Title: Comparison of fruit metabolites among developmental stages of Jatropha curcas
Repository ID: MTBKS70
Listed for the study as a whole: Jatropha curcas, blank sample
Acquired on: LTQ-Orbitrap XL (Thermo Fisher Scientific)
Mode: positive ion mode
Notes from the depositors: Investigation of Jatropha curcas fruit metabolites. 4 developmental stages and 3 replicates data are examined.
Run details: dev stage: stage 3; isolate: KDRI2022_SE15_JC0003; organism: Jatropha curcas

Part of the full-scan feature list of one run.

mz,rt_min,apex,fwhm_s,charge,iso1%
316.187,17.27,3.9e4,26,-,-
300.202,17.31,3.7e5,10,1,12
328.233,17.31,1.9e5,8,-,-
283.175,17.31,1.5e5,10,-,-
664.172,17.31,1.4e5,8,-,-
477.124,17.31,1.2e5,8,-,-
299.076,17.31,1.2e5,17,-,-
265.143,17.31,9.1e4,10,-,-
153.018,17.31,5.9e4,8,-,-
305.157,17.31,5.7e4,10,-,-
689.183,17.31,4.2e4,8,-,-
613.176,17.31,3.7e4,10,-,-
887.261,17.34,3.1e5,10,1,38
599.197,17.34,1.5e5,8,1,24
279.050,17.34,1.1e5,10,-,-
1052.458,17.34,1.0e5,8,2,143
656.182,17.34,7.1e4,14,1,23
616.224,17.34,6.5e4,10,-,-
437.144,17.34,5.4e4,10,-,-
431.287,17.34,5.1e4,8,-,-
647.146,17.34,4.5e4,8,-,-
333.082,17.37,4.5e5,10,1,14
467.082,17.37,3.6e5,12,1,26
986.205,17.37,2.5e5,8,1,37
282.537,17.37,2.1e5,10,2,28
527.061,17.37,1.9e5,12,1,18
507.075,17.37,1.9e5,10,1,21
297.061,17.37,1.7e5,10,1,12
171.029,17.37,1.2e5,8,-,-
274.548,17.37,9.0e4,8,-,-
290.523,17.37,8.3e4,12,-,-
555.056,17.37,7.8e4,10,-,-
1093.367,17.37,6.9e4,8,1,44
523.049,17.37,6.2e4,10,-,-
799.157,17.37,5.4e4,8,-,-
509.051,17.37,5.2e4,10,-,-
375.129,17.37,4.9e4,8,-,-
689.114,17.37,3.8e4,8,-,-
677.208,17.44,1.3e5,12,1,35
959.100,17.44,1.2e5,10,1,40
743.203,17.44,1.2e5,16,1,31
498.292,17.44,8.7e4,8,-,-
269.102,17.44,3.8e4,8,-,-
615.192,17.47,9.2e4,8,-,-
438.103,17.47,7.0e4,9,-,-
380.091,17.47,6.9e4,11,-,-
300.192,17.47,6.4e4,21,-,-
320.496,17.47,5.3e4,7,-,-
344.218,17.47,5.1e4,9,-,-
632.218,17.47,4.8e4,8,-,-
641.561,17.47,4.5e4,17,2,57
1145.117,17.50,1.2e5,15,1,57
1301.335,17.50,9.6e4,9,1,66
206.045,17.50,8.7e4,9,-,-
589.319,17.50,6.1e4,7,-,-
819.089,17.53,2.9e5,11,1,31
1006.137,17.53,1.2e5,9,1,52
534.936,17.53,4.4e4,32,-,-
1127.107,17.53,4.2e4,15,-,-
346.150,17.56,2.1e5,7,1,15
398.202,17.56,2.1e5,9,1,16
1416.180,17.56,5.2e4,7,-,-
435.129,17.59,1.9e5,7,-,-
1258.660,17.59,1.3e5,7,1,37
321.111,17.59,6.0e4,9,-,-
273.076,17.59,4.8e4,7,-,-
262.155,17.62,8.9e4,9,-,-
694.234,17.62,6.3e4,9,-,-
130.526,17.62,5.9e4,52,-,-
153.127,17.62,4.2e4,11,-,-
497.093,17.65,1.2e5,17,1,31
102.034,17.65,8.2e4,260,-,-
415.198,17.65,5.9e4,49,-,-
659.197,17.65,5.8e4,8,-,-
163.097,17.68,3.2e5,8,-,-
275.121,17.68,2.3e5,8,2,33
325.149,17.68,2.3e5,8,1,15
395.113,17.68,1.2e5,9,-,-
251.653,17.68,1.0e5,8,-,-
117.091,17.68,1.0e5,9,-,-
985.080,17.68,6.7e4,13,-,-
347.131,17.68,6.6e4,8,-,-
316.223,17.68,6.4e4,9,-,-
1109.095,17.72,7.0e4,9,1,45
163.075,17.72,6.0e4,9,-,-
234.134,17.75,2.3e5,9,-,-
611.161,17.75,9.2e4,9,1,32
583.166,17.75,6.8e4,11,-,-
1154.117,17.78,9.3e4,34,1,52
967.069,17.81,2.3e5,34,1,46
127.039,17.81,2.2e5,76,1,7
799.063,17.81,1.3e5,24,1,34
1004.122,17.81,1.1e5,24,1,54
235.185,17.81,8.7e4,37,-,-
332.182,17.81,6.8e4,11,-,-
467.118,17.84,2.8e5,9,1,23
305.066,17.84,1.8e5,9,-,-
398.202,17.84,1.3e5,9,1,20
826.131,17.84,1.2e5,9,1,23
817.073,17.84,1.1e5,28,1,48
639.083,17.84,6.3e4,11,1,36
265.155,17.84,6.2e4,7,-,-
595.166,17.84,5.6e4,7,-,-
1332.166,17.84,4.8e4,24,1,62
745.853,17.84,4.5e4,7,-,-
430.209,17.87,7.5e4,7,-,-
187.577,17.87,4.0e4,7,-,-
983.064,17.90,2.2e5,15,1,43
1170.112,17.90,8.1e4,13,1,63
130.008,17.93,3.0e5,140,-,-
298.222,17.93,4.7e4,13,-,-
362.181,17.93,4.5e4,7,-,-
613.176,17.97,7.1e4,7,-,-
270.191,17.97,4.7e4,15,-,-
457.112,17.97,3.8e4,7,-,-
312.165,18.00,2.9e5,9,1,11
295.139,18.00,1.4e5,9,1,15
1416.181,18.00,1.0e5,7,1,47
319.097,18.00,9.4e4,9,-,-
253.165,18.00,6.0e4,15,-,-
317.121,18.00,4.4e4,6,-,-
235.175,18.03,7.7e4,59,-,-
360.129,18.03,4.5e4,7,-,-
378.046,18.03,3.7e4,19,-,-
915.110,18.06,1.9e5,9,1,39
668.110,18.06,9.8e4,9,1,27
160.076,18.06,9.8e4,11,-,-
1102.159,18.06,6.6e4,7,1,46
312.144,18.06,4.5e4,7,-,-
398.202,18.09,1.3e5,11,1,20
1013.272,18.09,6.5e4,7,1,64
552.355,18.09,4.5e4,30,-,-
110.020,18.09,4.0e4,22,-,-
608.954,18.12,3.7e4,15,-,-
467.082,18.15,3.7e5,9,1,14
654.131,18.15,9.0e4,11,1,30
399.165,18.15,6.8e4,8,-,-
952.106,18.18,5.1e4,9,1,37
344.228,18.21,1.7e5,9,1,15
193.086,18.21,7.8e4,7,-,-
887.261,18.21,4.5e4,9,1,68
390.176,18.21,4.4e4,9,-,-
674.336,18.25,1.5e5,7,-,-
311.060,18.25,7.7e4,13,-,-
986.083,18.25,4.0e4,20,-,-
183.065,18.25,3.7e4,11,-,-
331.573,18.28,9.8e4,11,2,26
621.122,18.28,4.8e4,11,1,27
607.124,18.28,4.3e4,13,-,-
652.811,18.31,2.7e5,7,2,68
1144.133,18.31,1.7e5,9,1,31
605.148,18.31,1.3e5,13,1,31
435.129,18.31,1.0e5,11,1,21
653.129,18.31,8.5e4,15,-,-
941.229,18.31,8.5e4,9,1,53
893.248,18.31,5.4e4,9,-,-
1101.495,18.31,4.5e4,15,2,122
1147.314,18.31,3.8e4,11,-,-
888.292,18.34,3.7e5,9,1,45
579.150,18.34,1.9e5,8,1,27
945.121,18.34,9.5e4,11,1,32
213.112,18.34,6.5e4,6,-,-
318.202,18.34,6.4e4,9,-,-
455.110,18.34,5.7e4,8,-,-
436.218,18.37,2.3e5,8,1,22
419.191,18.37,1.3e5,8,-,-
1020.262,18.37,9.0e4,9,-,-
443.149,18.37,8.8e4,8,-,-
441.173,18.37,5.3e4,8,-,-
893.214,18.37,5.1e4,9,-,-
183.102,18.37,4.5e4,11,-,-
344.134,18.40,4.4e5,9,1,20
1170.112,18.40,2.1e5,9,1,60
295.165,18.40,1.1e5,8,-,-
360.213,18.40,5.8e4,9,-,-
332.218,18.43,1.9e5,9,-,-
148.047,18.46,3.2e5,9,-,-
209.544,18.46,1.9e5,7,2,25
451.123,18.46,9.4e4,9,-,-
776.204,18.46,7.2e4,9,1,38
263.141,18.46,3.7e4,7,-,-
165.055,18.49,3.8e5,10,1,10
867.214,18.49,3.7e5,10,1,50
420.186,18.49,1.5e5,9,-,-
677.208,18.49,1.5e5,9,1,34
353.663,18.49,1.1e5,5,2,42
543.129,18.49,6.8e4,16,-,-
207.102,18.49,5.5e4,9,-,-
455.076,18.49,5.1e4,12,-,-
190.050,18.49,3.9e4,9,-,-
356.134,18.52,4.5e5,10,1,17
1039.267,18.52,3.3e5,7,1,56
361.089,18.52,2.8e5,12,1,17
358.081,18.52,2.4e5,10,2,40
699.190,18.52,1.6e5,8,1,32
527.131,18.52,1.4e5,8,2,74
377.063,18.52,1.4e5,10,-,-
951.074,18.52,1.3e5,10,1,33
230.057,18.52,1.1e5,12,-,-
979.466,18.52,8.6e4,12,2,123
